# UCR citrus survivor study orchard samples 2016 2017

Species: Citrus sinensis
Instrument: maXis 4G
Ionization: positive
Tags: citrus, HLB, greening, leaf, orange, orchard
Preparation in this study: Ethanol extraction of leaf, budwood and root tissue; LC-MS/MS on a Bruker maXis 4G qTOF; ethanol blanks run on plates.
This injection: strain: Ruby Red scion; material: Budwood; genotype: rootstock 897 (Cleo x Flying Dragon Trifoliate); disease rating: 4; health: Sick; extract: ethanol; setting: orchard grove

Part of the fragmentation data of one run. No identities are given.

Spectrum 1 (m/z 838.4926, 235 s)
strong (>30%): 838.4960
medium (5-30%): 217.1341 810.5051 835.3055
weak (<5%): 359.1734 431.1710 541.3153 708.3836 725.4061 726.4231

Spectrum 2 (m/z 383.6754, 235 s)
strong (>30%): 383.6790
medium (5-30%): 201.0515 331.1659 335.1652 341.1794 369.6761 374.6642 375.1833
weak (<5%): 311.0960 341.6717

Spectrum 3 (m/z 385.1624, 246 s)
strong (>30%): 385.1604
medium (5-30%): 189.0882 193.1232 194.1090 215.0322 245.1972 267.0660 281.1484 355.1195 372.1530

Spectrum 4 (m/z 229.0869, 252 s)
strong (>30%): 229.0839
medium (5-30%): 97.9717 131.0473 148.9655 159.0450 175.0411 181.9467 184.1371 187.0351 214.0646

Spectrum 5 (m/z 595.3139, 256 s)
strong (>30%): 146.0604 259.1428 440.2130 595.3136
medium (5-30%): 86.0971 128.1058 236.1055 270.1105 301.1585 414.2546

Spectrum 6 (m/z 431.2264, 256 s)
strong (>30%): 431.2258
medium (5-30%): 111.0454 129.0541 187.1008 227.0740 227.1267 245.1428 326.9266 373.1902 389.0698

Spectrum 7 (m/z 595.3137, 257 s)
strong (>30%): 146.0604 440.2152 595.3107
medium (5-30%): 231.1515 259.1414 265.0833 275.1336 299.1373 414.2385 441.2166

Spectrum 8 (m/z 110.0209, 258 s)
strong (>30%): 87.0038 96.0111 105.0159
medium (5-30%): 88.0262 96.9853 97.0125 99.0006 99.0180

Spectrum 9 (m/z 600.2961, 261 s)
strong (>30%): 275.2060 600.2899
medium (5-30%): 179.0504 273.0796 293.2131 308.0904 525.2736 536.2333 558.1642 581.2396

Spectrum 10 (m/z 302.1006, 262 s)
strong (>30%): 287.0789 302.1049
medium (5-30%): 226.0475 241.0733 242.0532 269.0676 274.8983 286.0762
weak (<5%): 239.0584 242.0800

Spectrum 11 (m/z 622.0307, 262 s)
strong (>30%): 622.0269
medium (5-30%): 248.9113 311.9455 331.9551 540.0032 558.0242
weak (<5%): 151.0428 177.0329 267.9543 475.9885

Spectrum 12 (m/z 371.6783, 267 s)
strong (>30%): 371.6777
medium (5-30%): 326.6696 327.6541 340.6576 349.6617 362.6660
weak (<5%): 207.1129 331.6674 341.1587 350.1696

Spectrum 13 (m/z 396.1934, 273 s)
strong (>30%): 396.1921
medium (5-30%): 373.6833 382.1902 387.6806
weak (<5%): 273.0971 333.6734 337.1086 339.1733 382.7058 388.1370

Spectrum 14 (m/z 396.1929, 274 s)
strong (>30%): 396.1937
medium (5-30%): 382.1948 387.6811
weak (<5%): 192.0799 306.1432 325.6534 333.6683 334.1627 373.6839 382.6931

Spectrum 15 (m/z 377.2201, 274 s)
strong (>30%): 86.0970 226.1190 320.6774
medium (5-30%): 120.0827 217.1309 245.1302 256.9527 295.1723 373.1866 375.1360

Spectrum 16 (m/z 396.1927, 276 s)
strong (>30%): 396.1907
medium (5-30%): 167.1616 228.0993 242.1103 324.6611 337.1145 382.2026 382.2291 382.6965 388.1896

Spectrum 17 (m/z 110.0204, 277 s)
strong (>30%): 77.9996 87.0050 96.0101 105.0144
medium (5-30%): 90.9479 95.9967 99.9444 100.0118

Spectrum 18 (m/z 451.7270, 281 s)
strong (>30%): 451.7245
medium (5-30%): 253.1198 438.2356
weak (<5%): 160.0561 186.0826 319.1482 330.1778 334.6700 360.9645 440.0567

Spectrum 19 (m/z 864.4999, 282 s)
strong (>30%): 337.1884 450.2764 620.3798 864.5033
medium (5-30%): 245.1266 266.1439 338.1901 422.2711 581.3085 765.4267

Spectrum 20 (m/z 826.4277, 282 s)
strong (>30%): 284.1413 415.1803 826.4269
medium (5-30%): 256.1447 285.1445 528.2686 599.3024 614.2800 727.3560 728.3618

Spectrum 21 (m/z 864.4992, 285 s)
strong (>30%): 337.1881 450.2738 818.3862 864.4982
medium (5-30%): 217.1354 245.1296 266.1489 409.6898 620.3734 802.4139

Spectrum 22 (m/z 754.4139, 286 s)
strong (>30%): 754.4130
medium (5-30%): 199.1074 217.1344 227.1036 245.1257 340.1882 397.2095 510.2950 613.3359 641.3299

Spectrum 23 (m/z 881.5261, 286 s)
strong (>30%): 864.4963 865.4901
medium (5-30%): 217.1310 337.1887 450.2778 521.3052 620.3814 864.3453 865.4358 866.5091

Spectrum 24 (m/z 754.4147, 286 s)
strong (>30%): 227.1033 754.4142
medium (5-30%): 199.1067 245.1268 397.2056 471.2337 482.2977 510.2946 544.2719 641.3304

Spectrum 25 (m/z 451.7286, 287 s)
strong (>30%): 451.7289
medium (5-30%): 281.1344 303.0449 337.1241 364.1317 373.1328 385.6596 402.2006 424.2460 437.7322

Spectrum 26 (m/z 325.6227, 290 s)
strong (>30%): 95.0116 113.9623 208.0681 220.1400 271.0974 280.1509 293.0819 293.8296 301.7157 302.0970

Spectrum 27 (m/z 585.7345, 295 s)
strong (>30%): 585.7352
medium (5-30%): 129.1038 130.0266 159.0909 338.1106 340.3884 354.1141 392.6576 493.1918 529.1978

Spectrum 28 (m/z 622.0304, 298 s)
strong (>30%): 622.0294
medium (5-30%): 181.0527 205.0814 207.0653 247.9290 329.9622 351.9550 382.9658
weak (<5%): 121.0335 216.9043

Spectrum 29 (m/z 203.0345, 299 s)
strong (>30%): 203.0368
medium (5-30%): 137.0961 137.9757 147.0447 147.1206 150.9635 159.0483 175.0441 187.1053 195.1902

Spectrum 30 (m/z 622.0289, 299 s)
strong (>30%): 622.0276
medium (5-30%): 246.9194 267.9416 289.9401 331.9547 458.0009 477.9901 540.0002 541.0147 558.0178

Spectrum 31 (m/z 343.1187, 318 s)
strong (>30%): 343.1156
medium (5-30%): 163.0783 261.0881 268.0732 281.0869 282.0872 285.0865 310.0828 313.0662 328.0914

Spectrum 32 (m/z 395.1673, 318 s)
strong (>30%): 395.1646
medium (5-30%): 101.0605 153.0230 223.9839 292.0981 292.9348 311.2008 314.9417 366.8994 372.2357

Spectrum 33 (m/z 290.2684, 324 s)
strong (>30%): 242.2458 290.2720
medium (5-30%): 83.0204 128.0564 152.2008 153.1285 210.2213 229.0846 238.9412 261.0929

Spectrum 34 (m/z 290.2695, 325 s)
strong (>30%): 290.2704
medium (5-30%): 88.0706 90.9786 118.0005 122.0797 166.0464 167.0334 242.2454 242.9020 243.2542

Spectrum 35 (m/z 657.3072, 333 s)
strong (>30%): 657.3115
medium (5-30%): 413.1778 453.2216
weak (<5%): 169.0453 245.1118 245.1422 267.1210 288.2200 413.1423 414.1761

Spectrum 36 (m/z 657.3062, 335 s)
strong (>30%): 657.3074
medium (5-30%): 413.1743
weak (<5%): 227.0912 245.1412 337.1075 355.1359 453.2180 573.2527 609.1282 654.2083

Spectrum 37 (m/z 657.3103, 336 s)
strong (>30%): 657.3093
medium (5-30%): 227.0973 245.1373 413.1751 453.2043 619.3339
weak (<5%): 187.0998 188.1018 337.1158 351.1914

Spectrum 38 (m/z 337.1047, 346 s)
strong (>30%): 337.1032
medium (5-30%): 334.0316
weak (<5%): 149.0961 181.0308 183.0009 199.1456 204.9281 317.9382 319.2920 331.7557

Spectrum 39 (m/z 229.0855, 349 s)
strong (>30%): 229.0851
medium (5-30%): 83.0879 104.9668 142.9960 163.9436 175.0472 176.0435 187.0403 187.0819 201.0557

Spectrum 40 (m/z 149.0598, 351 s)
strong (>30%): 149.0602
medium (5-30%): 106.0368 108.9880

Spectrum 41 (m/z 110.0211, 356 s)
strong (>30%): 87.0027 96.0091 99.0136
medium (5-30%): 86.0077 97.0110

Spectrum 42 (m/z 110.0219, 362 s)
strong (>30%): 87.0048 96.0103 97.0171
medium (5-30%): 98.0152 100.0138 105.0041 108.0175

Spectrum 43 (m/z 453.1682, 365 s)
strong (>30%): 453.1688
medium (5-30%): 160.1186 183.7893 199.0645 254.9845 308.9103 338.8664 437.4671 447.1352 451.2017

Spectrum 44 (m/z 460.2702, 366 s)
strong (>30%): 119.0859 135.0806 415.2109 460.2728
medium (5-30%): 120.0886 136.0868 281.1374 416.2185
weak (<5%): 117.0716 133.0663

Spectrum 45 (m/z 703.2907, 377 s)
strong (>30%): 371.1122 703.2990
medium (5-30%): 135.1194 166.0706 211.0582 300.1023 389.1319 659.2604 699.3750 700.3646

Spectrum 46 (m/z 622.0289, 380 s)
strong (>30%): 622.0295
medium (5-30%): 150.0182 204.9377 227.9304 244.9216 393.9718 413.9605 447.1153 477.9818 558.0239

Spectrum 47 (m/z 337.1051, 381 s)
strong (>30%): 337.1035
medium (5-30%): 335.1268 335.2200
weak (<5%): 194.8674 214.1331 266.9793 273.1336 280.9361 311.0147 335.1767

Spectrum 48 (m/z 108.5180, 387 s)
strong (>30%): 87.0033 96.0120 104.0123 105.0133

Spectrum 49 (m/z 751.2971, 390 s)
strong (>30%): 153.1271
medium (5-30%): 154.1320 389.0936 390.0883 419.1367 419.9087
weak (<5%): 81.0701 151.0741 420.1310 679.8314

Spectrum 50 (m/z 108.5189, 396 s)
strong (>30%): 87.0087 96.0105
medium (5-30%): 104.0192

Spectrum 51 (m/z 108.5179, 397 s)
strong (>30%): 98.5128
medium (5-30%): 77.9976 88.5044 95.0129 96.0104 97.5121

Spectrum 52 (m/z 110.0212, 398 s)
strong (>30%): 87.0048 96.0096
medium (5-30%): 86.0045 88.0244 98.0172 99.0163 99.9475 107.0196 108.0177

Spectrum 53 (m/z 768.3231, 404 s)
strong (>30%): 153.1262 401.1263 419.1354
medium (5-30%): 154.1347 241.0703 371.0785 389.0875 402.1259 733.2963 768.3228

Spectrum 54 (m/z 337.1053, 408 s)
strong (>30%): 337.1049
medium (5-30%): 82.9440 89.0598 133.1048 151.1003 204.8909 306.1569 311.1085 335.2273
weak (<5%): 246.9509

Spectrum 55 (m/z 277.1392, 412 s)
strong (>30%): 277.1386
medium (5-30%): 141.0352 147.0379 149.0115 156.0373 159.0015 167.0304 191.0228 245.0360 275.2735

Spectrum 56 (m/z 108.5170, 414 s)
strong (>30%): 77.9998 87.0041 95.0101 96.0117

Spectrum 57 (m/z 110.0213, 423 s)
strong (>30%): 87.0050 96.0094
medium (5-30%): 86.9607 97.0096 98.0142 99.0137 105.0154 106.0154
weak (<5%): 96.1055

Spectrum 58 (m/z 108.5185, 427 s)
strong (>30%): 87.0007 96.0105 98.0146 100.0154

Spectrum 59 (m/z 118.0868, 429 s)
strong (>30%): 118.0866
weak (<5%): 76.9327

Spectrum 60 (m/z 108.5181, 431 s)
strong (>30%): 87.0046 98.5135
medium (5-30%): 77.9999 105.5196

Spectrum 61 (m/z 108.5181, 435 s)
strong (>30%): 87.0063 96.0101
medium (5-30%): 97.9687 105.0136

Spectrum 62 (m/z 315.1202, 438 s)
strong (>30%): 149.0601
medium (5-30%): 80.9422 105.0377 151.1544 184.9460 251.9374 269.1982 272.9137 288.9728 305.1548

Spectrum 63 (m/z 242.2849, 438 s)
strong (>30%): 242.2826
medium (5-30%): 201.9808 203.1779 223.2056
weak (<5%): 127.1505 157.0670 201.0897 204.0218 218.0131

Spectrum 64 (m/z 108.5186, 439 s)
strong (>30%): 77.9990 96.0115
medium (5-30%): 86.0045

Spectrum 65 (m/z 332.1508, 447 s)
strong (>30%): 149.0580
medium (5-30%): 148.8285 153.1285 161.9891 180.9298 239.2428 264.9532 269.1245 286.8303 306.9775

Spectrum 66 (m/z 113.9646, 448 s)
strong (>30%): 113.9630
medium (5-30%): 90.9504 94.9005

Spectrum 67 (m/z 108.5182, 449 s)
strong (>30%): 87.0073 96.0104
medium (5-30%): 81.0334 86.0055 91.0511 99.0129

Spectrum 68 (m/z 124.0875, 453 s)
strong (>30%): 124.0873
medium (5-30%): 84.9500

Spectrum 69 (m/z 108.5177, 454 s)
strong (>30%): 98.5117
medium (5-30%): 96.0095 106.5158 108.5169
weak (<5%): 97.0271

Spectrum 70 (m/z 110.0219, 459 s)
strong (>30%): 87.0049 96.0103
medium (5-30%): 95.0127 97.0101 98.0151 98.9929 99.0159 106.0159 108.0115 110.0244

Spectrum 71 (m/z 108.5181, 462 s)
strong (>30%): 87.0044 98.5112
medium (5-30%): 86.5072 96.0102 104.0353

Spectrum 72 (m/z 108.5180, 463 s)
strong (>30%): 87.0052 96.0093
medium (5-30%): 76.9968 78.0022 97.0140
weak (<5%): 105.1439

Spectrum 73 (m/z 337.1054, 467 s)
strong (>30%): 98.9866 337.1040
medium (5-30%): 116.9950 165.0365 211.1119 335.1305
weak (<5%): 113.1326 247.8848 248.8819 293.1566

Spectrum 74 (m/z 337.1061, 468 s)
strong (>30%): 98.9849 337.1075
medium (5-30%): 113.1342 153.1290 250.9462 271.1029 272.8834 309.1410 318.9488 319.2339

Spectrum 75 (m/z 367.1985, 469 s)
strong (>30%): 98.9836 367.1978
medium (5-30%): 82.9433 124.9402 156.1402 255.0753 257.1443 303.1519 365.1173 365.1476

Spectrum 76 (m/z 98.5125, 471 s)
strong (>30%): 86.5065 87.0051 98.5137
medium (5-30%): 94.7322 96.5031

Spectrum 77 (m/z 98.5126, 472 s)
strong (>30%): 78.0050 87.0003 96.0044 97.0020

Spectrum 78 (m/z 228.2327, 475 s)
strong (>30%): 228.2334
medium (5-30%): 159.9746 204.9693
weak (<5%): 145.9442 146.9656 159.0438 167.0136 173.0546 186.9605 214.9949

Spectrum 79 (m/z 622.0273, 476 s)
strong (>30%): 622.0288
medium (5-30%): 274.9326 331.9566 413.9707 540.0015
weak (<5%): 202.8120 276.9676 287.9442 324.1241 439.1927

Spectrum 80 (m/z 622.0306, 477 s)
strong (>30%): 622.0334
medium (5-30%): 210.0075 245.9293 247.9310 290.9961 331.9485 341.2009 393.9741 455.9831 512.7028

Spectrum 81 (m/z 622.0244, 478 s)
strong (>30%): 622.0278
medium (5-30%): 158.9618 304.9295 332.9125 391.9818 408.9142 475.9966 477.9975 558.0170 600.5601

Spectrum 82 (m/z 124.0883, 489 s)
strong (>30%): 124.0867
medium (5-30%): 84.9555 97.0176 120.9805

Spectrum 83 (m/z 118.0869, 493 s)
strong (>30%): 118.0867
medium (5-30%): 117.9746

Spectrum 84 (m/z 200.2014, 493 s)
strong (>30%): 200.1998
medium (5-30%): 84.0814 155.0102 155.9717 158.9460 158.9603 159.1122 176.9754 177.9784 183.1800

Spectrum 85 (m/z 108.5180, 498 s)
strong (>30%): 98.5127
medium (5-30%): 87.0030 94.0127 97.5022 97.5181 98.0144

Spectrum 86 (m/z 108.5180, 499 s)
strong (>30%): 83.0698 87.0041
medium (5-30%): 78.0010 96.0060

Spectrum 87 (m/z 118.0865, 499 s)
strong (>30%): 118.0856
medium (5-30%): 117.9595 118.0624

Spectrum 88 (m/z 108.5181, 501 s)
strong (>30%): 87.0041
medium (5-30%): 77.9980 90.9028 105.0149

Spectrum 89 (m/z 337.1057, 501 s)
strong (>30%): 337.1025
medium (5-30%): 151.1521 163.1471 230.8441 232.8985 235.1201 235.9241 270.9760 276.2341 295.8525

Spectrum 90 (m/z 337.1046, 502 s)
strong (>30%): 337.1035
medium (5-30%): 104.1017 155.0907 189.9361 245.9085 277.9944 283.0611 295.1109 303.0753 313.1677

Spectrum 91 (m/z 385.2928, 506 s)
strong (>30%): 385.2962
medium (5-30%): 183.0419 281.8551 282.8764 295.1596 320.1672 346.1769 366.3333
weak (<5%): 208.9931 253.9222

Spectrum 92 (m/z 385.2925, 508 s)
strong (>30%): 385.2923
medium (5-30%): 133.9670 137.0014 260.2557 265.1642 271.0819 308.0856 335.3684 343.2421 364.8510

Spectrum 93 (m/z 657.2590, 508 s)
strong (>30%): 597.2316 657.2568
medium (5-30%): 467.1804 496.1756 569.2416 570.2423 571.2390 598.2367 599.2464 629.2607

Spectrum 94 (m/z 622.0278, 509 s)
strong (>30%): 622.0273
medium (5-30%): 290.9325 413.9834 448.0070 457.9760 540.0046 541.0063 619.4489
weak (<5%): 359.8498 477.9846

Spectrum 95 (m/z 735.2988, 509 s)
strong (>30%): 401.1232 419.1344
medium (5-30%): 107.9664 165.0548 241.0721 343.0793 372.0782 389.0837 420.1391 449.2391

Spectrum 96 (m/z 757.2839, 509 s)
strong (>30%): 757.2852
medium (5-30%): 185.0210 227.0652 289.9294 372.0275 401.1255 402.1272 403.1258 420.1370 441.1078

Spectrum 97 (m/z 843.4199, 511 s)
strong (>30%): 273.0753
medium (5-30%): 153.0168 263.2371 274.0748 389.2715 407.2800 425.2899 461.1461 679.3457 697.3539

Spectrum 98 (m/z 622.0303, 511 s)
strong (>30%): 622.0308
medium (5-30%): 246.9300 413.9730 463.6640 475.9890 477.9792 501.7681 540.0281
weak (<5%): 391.8593 619.4407

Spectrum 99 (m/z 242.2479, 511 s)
strong (>30%): 242.2504
medium (5-30%): 125.9878 179.0065 196.2095 201.0509 236.8804
weak (<5%): 131.9746 149.1336 159.0468 163.1481

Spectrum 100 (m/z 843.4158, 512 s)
strong (>30%): 273.0744 274.0786 697.3629
medium (5-30%): 85.0278 153.0195 315.0843 389.2730 407.2809 425.2875 426.2881

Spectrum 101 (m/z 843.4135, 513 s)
strong (>30%): 273.0761 389.2719
medium (5-30%): 153.0216 175.0753 204.0966 274.0645 371.2614 429.1538 802.8554 808.0212

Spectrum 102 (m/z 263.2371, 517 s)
strong (>30%): 95.0842 109.1012 123.1182 137.1349 161.0746 161.1289 163.1474 165.1649 245.2081 245.2432

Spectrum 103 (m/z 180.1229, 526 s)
strong (>30%): 124.0056 140.0814 156.9776 169.1217 178.1233 180.1204
medium (5-30%): 125.0578 158.9665 159.0361 163.0881

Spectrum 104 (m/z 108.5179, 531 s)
strong (>30%): 98.5116
medium (5-30%): 86.5074 96.0105 97.5142 98.0145

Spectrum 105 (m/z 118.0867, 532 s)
strong (>30%): 118.0861
medium (5-30%): 94.9426

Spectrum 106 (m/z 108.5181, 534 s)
strong (>30%): 87.0045 96.0097
medium (5-30%): 86.0036 95.0115 97.0007 98.0146
weak (<5%): 100.1286

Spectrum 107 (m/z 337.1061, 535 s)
strong (>30%): 337.1095
medium (5-30%): 97.0985 98.9826 140.0661 184.9917 256.1200 299.2200 302.9586 309.1686 333.1624

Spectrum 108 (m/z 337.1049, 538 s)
strong (>30%): 337.1080
medium (5-30%): 157.0164 167.0145 189.0060 199.9999 267.0526 274.8161 295.2331 335.1580 335.1921

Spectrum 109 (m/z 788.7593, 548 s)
strong (>30%): 278.2448
medium (5-30%): 279.2503 530.4943 533.5032 534.5113
weak (<5%): 280.2405 530.9875

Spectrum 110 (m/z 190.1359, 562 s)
strong (>30%): 116.9681 121.0754 128.9521 134.9532 146.0828 149.9928 153.0234 156.1299 178.1182 187.8668

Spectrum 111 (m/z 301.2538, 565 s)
strong (>30%): 282.2798 301.2545
medium (5-30%): 83.0846 125.1005 135.1185 141.1292 188.1396 265.2581 283.2821 284.2857

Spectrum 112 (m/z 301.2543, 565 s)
strong (>30%): 282.2812 301.2545
medium (5-30%): 83.0873 109.1014 111.1162 125.1355 185.1732 265.2567 283.2810 284.2877

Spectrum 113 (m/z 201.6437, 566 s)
strong (>30%): 179.1299 188.1350 190.1392
medium (5-30%): 123.0493 149.9887 158.9706 178.8884 179.0386 179.2242 181.1357

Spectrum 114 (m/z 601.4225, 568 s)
strong (>30%): 221.1513 601.4203
medium (5-30%): 143.0853 167.1053 195.1155 197.1367 233.1581 255.1693 367.2647 583.4073

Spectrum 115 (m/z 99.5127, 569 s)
strong (>30%): 78.0011 86.9886 87.0052 88.0272 97.0112 97.0296
medium (5-30%): 88.9216

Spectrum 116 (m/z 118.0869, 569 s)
strong (>30%): 118.0878
medium (5-30%): 104.9402

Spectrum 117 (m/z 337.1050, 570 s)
strong (>30%): 337.1069
medium (5-30%): 83.0843 93.0716 156.8920 184.1195 233.0717 236.8637 297.1897 326.8876 331.7307

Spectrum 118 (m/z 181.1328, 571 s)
strong (>30%): 159.9631 170.1347 179.1305
medium (5-30%): 84.9431 102.9465 121.0653 155.9746 163.1513 164.0784 178.7911
